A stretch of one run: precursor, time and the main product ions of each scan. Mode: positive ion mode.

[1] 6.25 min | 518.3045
104.108	58%
135.118	6%
146.984	8%
313.280	13%
314.280	6%
367.038	6%
374.102	6%
459.248	100%
460.248	19%
461.266	14%

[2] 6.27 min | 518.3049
104.109	33%
146.980	26%
299.161	10%
305.153	9%
314.284	10%
377.168	10%
447.821	11%
459.250	100%
460.256	34%
510.325	14%

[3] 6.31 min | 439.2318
98.994	65%
119.088	70%
137.061	65%
173.022	63%
179.105	62%
237.141	76%
291.049	61%
315.116	100%
347.301	71%
421.208	61%

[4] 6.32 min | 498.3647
125.095	19%
161.143	23%
175.150	21%
184.075	44%
236.150	100%
237.160	35%
258.116	21%
480.375	38%
495.358	24%
496.342	23%

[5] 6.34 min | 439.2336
98.985	11%
108.052	9%
155.011	12%
222.941	12%
266.285	100%
267.288	32%
284.294	18%
341.010	9%
357.139	8%
364.271	13%

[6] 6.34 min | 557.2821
109.100	18%
123.116	17%
151.147	9%
191.000	9%
221.234	11%
239.237	63%
240.243	14%
313.274	100%
314.277	12%
331.293	11%

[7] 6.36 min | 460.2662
120.967	14%
146.000	12%
176.994	100%
195.004	7%
266.281	5%
332.156	7%
337.275	13%
399.230	15%
417.238	87%
418.242	15%

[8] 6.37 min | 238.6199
102.926	21%
118.923	100%
136.934	63%
136.961	12%
154.942	29%
172.952	17%
174.927	16%
174.946	22%
175.952	18%
196.966	12%

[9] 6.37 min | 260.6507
104.108	54%
112.993	38%
118.921	82%
136.932	100%
139.033	35%
154.942	88%
172.953	44%
174.948	50%
192.958	43%
255.002	35%

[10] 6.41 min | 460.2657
120.966	13%
176.994	75%
195.004	30%
279.160	10%
309.181	11%
337.270	15%
363.189	9%
395.172	9%
417.238	100%
418.244	13%

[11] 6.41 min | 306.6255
133.105	22%
136.931	100%
149.033	13%
154.942	44%
172.958	14%
184.075	20%
192.956	17%
210.969	17%
228.981	25%
284.160	17%

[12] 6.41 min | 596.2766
120.968	16%
146.981	9%
207.999	100%
208.999	7%
389.306	25%
390.313	10%
509.258	5%
510.263	7%
535.277	8%
594.340	5%

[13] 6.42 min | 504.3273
98.074	15%
104.107	43%
149.062	14%
155.005	15%
191.075	14%
311.258	15%
357.270	15%
429.305	15%
445.268	100%
446.271	25%

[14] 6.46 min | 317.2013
105.071	80%
107.049	60%
117.071	100%
119.085	59%
129.073	52%
131.086	68%
133.102	49%
143.086	73%
147.081	54%
169.104	35%

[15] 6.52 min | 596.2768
120.967	16%
149.096	16%
176.994	19%
207.997	92%
389.306	38%
491.251	33%
507.221	19%
509.266	100%
510.264	78%
535.273	20%

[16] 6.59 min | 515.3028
227.103	100%
235.126	63%
337.148	68%
353.194	81%
358.891	68%
369.334	74%
390.857	63%
429.190	68%
457.301	89%
496.715	61%

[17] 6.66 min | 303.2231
91.055	40%
105.070	71%
117.070	75%
119.087	56%
121.099	33%
129.070	48%
131.087	38%
141.071	38%
145.104	100%
169.103	39%

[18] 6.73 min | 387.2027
112.993	17%
136.049	18%
164.082	18%
208.843	20%
229.120	20%
297.137	17%
299.125	87%
300.141	31%
324.326	100%
325.330	45%

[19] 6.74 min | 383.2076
95.089	12%
123.080	11%
159.010	17%
173.136	14%
199.030	11%
199.072	12%
224.003	13%
313.109	12%
324.326	100%
325.335	16%

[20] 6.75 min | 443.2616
123.120	52%
151.110	52%
220.931	58%
221.046	56%
225.134	54%
257.953	57%
315.127	91%
317.133	100%
342.114	55%
441.204	69%

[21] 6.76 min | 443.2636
137.098	72%
189.011	100%
191.064	70%
230.030	61%
265.194	63%
357.165	77%
358.181	59%
373.236	67%
381.218	63%
405.177	60%

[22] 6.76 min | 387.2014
117.070	21%
168.085	19%
184.117	21%
199.021	20%
202.113	21%
219.102	20%
271.142	22%
299.118	40%
324.327	100%
325.332	49%

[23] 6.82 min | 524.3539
104.107	25%
125.000	4%
184.033	3%
184.074	100%
185.076	5%
258.109	4%
341.306	11%
342.312	5%
447.283	3%
506.361	8%

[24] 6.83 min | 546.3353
104.106	49%
146.984	16%
181.067	12%
341.307	14%
342.307	11%
357.846	11%
435.259	10%
461.269	20%
487.279	100%
488.279	20%

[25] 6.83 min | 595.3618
123.040	82%
124.051	91%
129.075	84%
184.076	100%
209.058	94%
272.162	90%
471.356	84%
486.359	84%
491.260	91%
592.270	88%

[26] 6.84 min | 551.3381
151.078	13%
184.075	100%
185.079	20%
195.102	11%
300.940	12%
349.158	12%
367.312	17%
376.260	13%
380.344	13%
461.264	30%

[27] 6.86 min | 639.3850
137.058	29%
181.049	28%
184.072	100%
185.071	35%
217.058	28%
229.092	32%
279.163	29%
289.143	29%
297.181	27%
374.156	28%

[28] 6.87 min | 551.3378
99.042	33%
117.957	28%
123.038	31%
184.075	100%
310.109	28%
368.454	30%
393.983	31%
449.368	35%
461.258	40%
488.389	34%

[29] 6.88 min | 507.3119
89.059	83%
91.069	88%
135.085	86%
152.110	78%
158.971	100%
320.135	94%
336.330	87%
373.183	78%
381.016	86%
505.365	86%

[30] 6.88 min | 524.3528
104.107	25%
155.016	19%
184.075	100%
229.113	15%
330.906	15%
341.302	30%
342.310	17%
383.701	16%
423.224	17%
522.300	16%

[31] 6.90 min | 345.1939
107.088	21%
130.072	20%
141.069	21%
169.103	21%
185.017	22%
189.163	25%
196.927	21%
219.101	100%
222.956	29%
242.904	21%

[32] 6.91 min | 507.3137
137.096	83%
158.965	100%
177.091	74%
195.069	81%
215.011	73%
287.063	73%
311.200	90%
322.132	71%
381.199	73%
390.868	88%

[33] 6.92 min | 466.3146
98.984	4%
155.012	8%
209.084	3%
294.316	100%
295.319	25%
312.326	33%
313.323	6%
392.295	16%
393.298	4%
464.305	8%

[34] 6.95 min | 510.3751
104.107	100%
124.999	14%
167.980	13%
184.074	57%
185.077	5%
327.202	5%
351.676	6%
449.240	34%
450.244	12%
467.250	6%

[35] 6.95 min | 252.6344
97.991	20%
118.920	100%
136.931	68%
141.060	21%
149.909	21%
162.946	31%
172.952	38%
190.963	21%
192.955	24%
193.969	19%

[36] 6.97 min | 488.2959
145.999	10%
176.993	73%
195.002	11%
196.004	5%
220.036	5%
365.303	17%
366.311	7%
427.251	8%
445.270	100%
446.272	28%

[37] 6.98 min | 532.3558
90.978	7%
104.107	33%
134.991	7%
218.980	8%
329.095	5%
329.247	6%
403.308	6%
473.300	100%
474.302	28%
475.305	10%

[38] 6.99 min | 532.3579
104.109	43%
140.071	12%
146.987	10%
176.999	11%
179.104	13%
184.895	12%
294.894	12%
373.204	10%
473.301	100%
474.304	49%

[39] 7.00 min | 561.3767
104.108	80%
123.042	74%
194.094	100%
226.944	76%
255.125	93%
257.100	77%
330.150	81%
358.901	77%
473.320	84%
547.395	87%

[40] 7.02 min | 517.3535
241.046	96%
262.147	82%
291.235	88%
341.274	78%
355.157	76%
375.180	100%
428.192	84%
450.211	97%
459.315	81%
515.332	99%

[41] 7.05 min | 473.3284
123.082	97%
178.081	94%
207.110	97%
211.098	100%
218.942	79%
225.044	96%
371.214	82%
387.175	84%
413.343	81%
415.250	87%

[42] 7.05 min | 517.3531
107.088	76%
123.115	80%
181.084	67%
183.117	67%
239.113	77%
305.226	67%
359.894	67%
429.289	72%
459.337	77%
472.292	100%

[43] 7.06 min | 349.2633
109.068	14%
119.087	14%
123.081	59%
124.086	9%
137.096	16%
179.144	100%
180.145	15%
203.196	9%
293.213	50%
308.238	11%

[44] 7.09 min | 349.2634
105.071	33%
107.087	32%
119.087	37%
123.081	100%
125.095	19%
131.087	18%
149.141	20%
179.143	84%
293.210	53%
294.214	28%

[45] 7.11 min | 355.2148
119.087	98%
134.095	89%
141.076	57%
145.102	83%
149.101	100%
159.122	87%
160.117	83%
175.140	60%
181.101	69%
223.148	78%

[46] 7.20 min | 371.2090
117.072	9%
118.076	8%
119.088	8%
125.093	8%
153.111	9%
166.094	10%
217.745	8%
245.116	100%
246.112	20%
330.238	12%

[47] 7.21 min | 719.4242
164.079	4%
167.065	5%
193.081	5%
213.124	8%
245.116	100%
246.117	14%
247.121	4%
353.210	6%
371.219	68%
372.219	14%

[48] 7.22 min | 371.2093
105.074	14%
117.070	12%
119.084	15%
143.086	13%
155.084	11%
164.080	11%
169.101	13%
213.127	11%
245.116	100%
246.119	24%

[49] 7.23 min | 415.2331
93.068	16%
117.038	16%
141.093	20%
150.130	16%
152.132	16%
264.152	20%
284.160	17%
291.232	20%
327.155	100%
328.156	27%

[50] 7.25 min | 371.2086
119.088	14%
159.116	14%
161.065	19%
193.123	15%
201.029	16%
209.050	14%
245.115	100%
245.161	17%
267.006	15%
342.247	17%

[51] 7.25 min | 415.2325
215.107	16%
229.122	35%
238.083	18%
239.070	18%
299.155	18%
321.319	17%
327.157	100%
328.153	32%
341.242	18%
380.252	16%

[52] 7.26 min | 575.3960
255.145	70%
271.890	73%
273.175	76%
275.281	73%
280.906	100%
323.867	76%
338.216	73%
447.354	81%
519.348	84%
573.343	74%

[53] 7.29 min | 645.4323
104.108	100%
132.107	51%
135.115	54%
204.141	45%
315.141	54%
411.866	46%
425.256	63%
428.790	62%
585.365	48%
606.664	50%

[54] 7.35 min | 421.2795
117.068	13%
119.086	13%
123.084	13%
149.024	25%
184.071	13%
203.109	15%
204.117	13%
277.110	13%
385.274	13%
403.280	100%

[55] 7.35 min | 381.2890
107.088	41%
109.097	32%
147.123	40%
155.110	39%
179.143	100%
293.210	35%
293.291	25%
303.267	49%
321.272	42%
349.271	45%

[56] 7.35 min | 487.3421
128.955	64%
239.045	64%
258.926	53%
332.204	50%
353.205	49%
367.198	100%
404.281	48%
426.350	51%
431.117	53%
446.281	50%

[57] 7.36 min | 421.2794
148.046	17%
149.024	14%
185.077	14%
251.165	14%
315.230	14%
385.270	15%
403.280	100%
404.288	22%
405.284	15%
419.250	15%

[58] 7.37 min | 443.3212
121.099	61%
155.063	100%
179.067	64%
197.081	83%
240.170	63%
313.249	73%
383.215	67%
402.135	69%
427.283	62%
441.212	80%

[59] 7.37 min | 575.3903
233.040	77%
295.226	85%
322.165	91%
329.269	94%
353.221	77%
367.240	77%
447.337	77%
459.354	100%
461.853	81%
519.267	75%

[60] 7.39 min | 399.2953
95.090	75%
110.101	57%
113.097	81%
135.007	100%
139.053	99%
163.109	73%
189.021	80%
261.146	72%
300.719	65%
309.178	63%

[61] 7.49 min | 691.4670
111.081	10%
179.105	11%
326.210	11%
356.158	12%
357.241	100%
358.245	21%
387.202	12%
397.233	12%
624.374	14%
630.376	11%

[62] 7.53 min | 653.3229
517.290	19%
532.346	22%
557.298	33%
575.311	84%
593.324	27%
594.334	31%
609.354	31%
635.329	100%
636.336	27%
637.340	25%

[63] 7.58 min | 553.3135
135.048	61%
157.103	100%
159.118	48%
169.102	63%
171.117	74%
196.125	52%
197.133	60%
211.149	91%
235.148	57%
237.165	58%

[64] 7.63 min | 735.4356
319.103	5%
355.227	8%
363.975	5%
369.290	5%
376.257	5%
378.336	6%
379.226	100%
380.227	24%
403.279	22%
404.285	10%

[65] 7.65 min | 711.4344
226.955	4%
355.226	98%
356.230	23%
357.225	7%
378.335	42%
379.225	100%
379.335	8%
380.230	23%
381.230	10%
383.255	7%

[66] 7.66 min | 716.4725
184.079	9%
355.225	100%
355.333	8%
356.227	59%
357.222	15%
378.332	8%
379.228	14%
380.229	17%
381.235	12%
383.261	24%

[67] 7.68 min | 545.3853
225.120	100%
267.120	63%
281.113	63%
302.233	71%
375.895	74%
376.254	67%
405.282	67%
407.139	71%
509.226	77%
515.907	73%

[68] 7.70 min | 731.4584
273.149	14%
289.131	3%
353.201	4%
355.225	100%
355.294	3%
356.229	26%
381.249	5%
399.252	6%
400.258	4%
647.359	3%

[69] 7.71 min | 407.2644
149.021	27%
169.046	40%
183.041	24%
189.166	26%
232.928	30%
280.232	28%
281.174	58%
282.174	42%
295.154	100%
296.157	45%

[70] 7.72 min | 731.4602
184.075	22%
273.147	14%
355.226	100%
356.229	18%
357.228	6%
371.221	7%
399.215	11%
399.250	18%
401.233	6%
401.305	6%

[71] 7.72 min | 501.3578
149.094	75%
173.141	88%
197.061	73%
226.902	69%
286.140	100%
300.205	86%
333.271	89%
366.314	74%
406.861	86%
445.329	73%

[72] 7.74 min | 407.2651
95.089	35%
149.023	48%
195.063	34%
207.112	42%
281.176	80%
295.152	100%
295.201	50%
296.151	82%
311.187	56%
349.202	40%

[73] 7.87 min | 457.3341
131.088	75%
146.103	78%
181.057	90%
278.895	100%
295.134	87%
359.214	74%
361.212	74%
397.245	78%
455.268	81%
455.321	84%

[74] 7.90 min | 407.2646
98.979	12%
117.070	12%
119.090	14%
149.138	12%
169.047	11%
174.992	12%
281.173	100%
282.181	16%
297.173	19%
343.206	12%

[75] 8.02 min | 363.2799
109.066	9%
110.086	6%
119.087	9%
123.082	13%
131.087	11%
139.114	7%
147.119	14%
179.144	100%
180.146	15%
193.159	9%

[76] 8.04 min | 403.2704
148.087	33%
161.059	32%
179.142	39%
273.148	70%
360.289	27%
363.293	44%
385.274	100%
386.272	49%
387.276	27%
403.271	25%

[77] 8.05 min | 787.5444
184.076	10%
385.273	16%
386.262	12%
403.283	80%
404.285	75%
405.288	16%
407.277	100%
407.360	4%
408.281	32%
409.282	8%

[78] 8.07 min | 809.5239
226.958	13%
288.917	12%
362.928	13%
385.276	18%
403.281	73%
404.300	25%
408.276	12%
427.249	28%
429.262	100%
430.267	25%

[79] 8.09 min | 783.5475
135.005	16%
385.271	15%
386.287	12%
403.283	100%
404.285	35%
405.293	13%
407.286	23%
427.253	9%
445.152	9%
602.760	9%

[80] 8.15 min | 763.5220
184.078	11%
203.105	12%
383.255	100%
384.261	16%
400.235	11%
401.054	8%
401.297	10%
403.280	14%
404.286	22%
407.292	12%

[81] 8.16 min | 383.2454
131.088	78%
135.081	61%
139.074	99%
151.150	72%
162.109	59%
189.127	88%
213.005	58%
278.900	100%
295.195	75%
309.738	58%

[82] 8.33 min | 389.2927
93.069	25%
97.070	20%
109.067	27%
121.092	16%
123.080	56%
123.108	16%
124.082	18%
179.144	100%
205.158	28%
275.205	18%

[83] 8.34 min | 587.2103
302.229	49%
335.247	64%
384.821	70%
485.232	49%
496.214	53%
511.231	100%
527.216	66%
543.244	60%
543.291	70%
547.242	52%

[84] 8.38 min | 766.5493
181.078	12%
184.075	100%
184.160	14%
309.128	12%
327.008	12%
343.027	12%
377.237	19%
384.219	14%
393.228	12%
425.224	13%

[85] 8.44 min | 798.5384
98.981	6%
137.054	6%
149.128	8%
161.143	8%
184.075	100%
213.127	7%
331.228	9%
466.861	6%
633.458	7%
780.550	7%

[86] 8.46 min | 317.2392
105.070	88%
117.071	45%
119.086	83%
121.101	66%
131.086	85%
133.101	83%
145.103	62%
147.118	100%
173.133	75%
201.130	59%

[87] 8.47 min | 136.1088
91.058	9%
106.066	32%
117.055	7%
120.079	21%
121.089	100%
122.093	11%
134.099	63%
136.112	15%

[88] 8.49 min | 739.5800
243.938	4%
294.939	4%
305.240	3%
315.233	3%
380.884	3%
380.954	3%
381.298	100%
382.301	37%
383.304	10%
385.280	3%

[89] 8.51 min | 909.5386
174.937	76%
184.067	91%
381.302	83%
425.044	94%
460.301	100%
481.893	80%
482.273	79%
498.924	95%
500.911	82%
761.438	79%

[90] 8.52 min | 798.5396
124.997	14%
135.078	13%
184.077	100%
226.952	23%
237.157	13%
311.186	13%
430.944	13%
482.737	12%
780.533	14%
781.557	21%

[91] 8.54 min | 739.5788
135.002	13%
243.158	17%
362.897	13%
380.061	12%
381.296	100%
382.301	24%
383.226	14%
383.306	20%
541.795	14%
606.081	13%

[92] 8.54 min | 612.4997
135.005	42%
136.010	41%
140.961	41%
144.104	39%
251.161	41%
270.985	46%
297.209	100%
340.056	50%
401.125	44%
610.487	60%

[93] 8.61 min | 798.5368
95.085	8%
150.094	7%
170.109	8%
184.075	100%
185.076	10%
207.141	8%
285.228	11%
333.242	16%
337.195	8%
620.427	11%

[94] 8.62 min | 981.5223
121.105	88%
200.952	95%
271.982	93%
294.939	88%
573.152	82%
641.110	88%
648.483	82%
821.651	100%
979.458	88%
979.551	80%

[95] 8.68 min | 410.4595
109.107	92%
140.958	92%
147.122	87%
150.121	100%
162.944	87%
181.081	93%
187.222	97%
239.183	77%
242.286	87%
322.865	87%

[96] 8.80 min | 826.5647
125.002	10%
181.092	13%
184.074	100%
226.949	21%
227.961	11%
311.941	11%
615.757	11%
763.520	10%
822.543	13%
822.578	18%

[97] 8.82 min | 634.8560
107.049	17%
158.962	24%
191.183	17%
226.955	100%
227.975	20%
314.252	23%
359.230	16%
362.945	19%
400.883	16%
598.395	16%

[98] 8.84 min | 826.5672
96.924	9%
184.075	100%
200.960	11%
205.925	9%
226.947	15%
265.957	10%
404.921	15%
486.785	11%
488.896	10%
764.494	10%

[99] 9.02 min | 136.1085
106.069	34%
107.076	11%
119.073	11%
120.082	58%
120.102	12%
121.091	100%
122.087	11%
133.090	10%
134.098	40%
136.112	42%

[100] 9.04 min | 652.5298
158.965	54%
180.148	52%
190.169	60%
226.951	100%
310.932	80%
314.944	49%
320.296	49%
368.275	79%
396.312	52%
649.439	65%

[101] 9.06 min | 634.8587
158.968	26%
179.070	16%
218.921	16%
226.953	100%
294.943	27%
307.152	16%
355.228	19%
362.927	22%
418.309	16%
633.152	21%

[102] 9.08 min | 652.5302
158.965	50%
174.961	42%
189.160	47%
193.078	46%
207.182	58%
226.957	49%
243.940	100%
295.202	45%
310.927	46%
461.335	42%

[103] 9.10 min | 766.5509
177.057	7%
184.075	100%
186.077	6%
226.952	8%
357.252	6%
411.885	10%
413.261	6%
439.229	8%
478.840	7%
496.777	6%

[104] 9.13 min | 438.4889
158.962	70%
186.218	85%
197.114	87%
200.952	100%
215.262	79%
216.915	70%
221.156	69%
252.140	95%
319.181	79%
339.162	97%

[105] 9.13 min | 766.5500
184.074	100%
185.077	9%
200.955	11%
226.950	19%
288.207	9%
294.939	7%
438.499	10%
616.883	8%
626.459	8%
704.444	8%

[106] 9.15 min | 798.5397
147.087	7%
163.064	8%
184.074	100%
226.952	16%
242.926	8%
293.195	7%
591.426	10%
765.585	7%
795.478	8%
795.620	7%

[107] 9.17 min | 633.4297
131.086	49%
133.104	20%
161.133	22%
226.952	100%
279.211	23%
296.202	23%
311.236	20%
331.226	22%
361.285	25%
361.315	21%

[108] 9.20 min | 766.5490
184.073	47%
185.078	14%
186.083	8%
226.953	8%
362.923	6%
393.297	100%
394.301	41%
395.297	12%
439.217	7%
766.546	7%

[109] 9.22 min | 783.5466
184.073	19%
226.952	4%
393.298	100%
394.301	31%
394.351	4%
413.266	67%
414.266	26%
415.209	4%
652.889	4%
764.561	4%

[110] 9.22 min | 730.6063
159.973	8%
226.954	13%
238.123	8%
288.934	9%
294.945	9%
341.168	9%
361.277	8%
362.921	9%
393.297	100%
394.300	19%

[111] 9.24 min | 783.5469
184.075	36%
185.081	7%
311.151	7%
391.267	9%
393.298	100%
394.302	42%
413.270	64%
414.267	18%
438.520	7%
496.315	7%

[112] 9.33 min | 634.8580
158.965	30%
161.131	22%
175.150	21%
226.952	100%
227.004	23%
228.954	27%
255.030	22%
259.198	21%
333.247	33%
336.926	26%

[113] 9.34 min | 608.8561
150.134	23%
158.968	16%
200.953	100%
226.952	45%
270.977	18%
336.927	16%
348.070	17%
401.158	32%
402.866	15%
565.403	19%

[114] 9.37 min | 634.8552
109.107	12%
158.965	28%
173.131	11%
226.951	100%
243.944	14%
255.975	11%
294.943	16%
362.938	13%
587.510	12%
595.467	12%

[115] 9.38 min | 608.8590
135.007	19%
158.961	27%
200.952	100%
216.923	21%
226.954	17%
250.178	20%
263.118	14%
378.914	25%
495.004	17%
543.297	14%

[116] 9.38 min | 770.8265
158.966	35%
184.075	66%
226.954	100%
291.969	17%
294.932	25%
362.929	18%
363.000	16%
430.908	26%
439.325	16%
456.841	17%

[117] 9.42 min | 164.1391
106.063	14%
120.079	24%
133.092	15%
134.098	100%
135.104	92%
136.107	24%
136.944	15%
146.077	14%
148.112	35%
149.120	31%

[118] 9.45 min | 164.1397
107.084	10%
119.073	10%
120.083	28%
121.091	20%
134.097	28%
135.105	100%
136.107	11%
148.113	18%
149.122	32%
150.122	8%

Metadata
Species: Acropora yongei
MS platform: maXis
Extract: 70% methanol
Material: coral tissue extract
Method: C18 UPLC, positive ESI, maXis Q-TOF
Data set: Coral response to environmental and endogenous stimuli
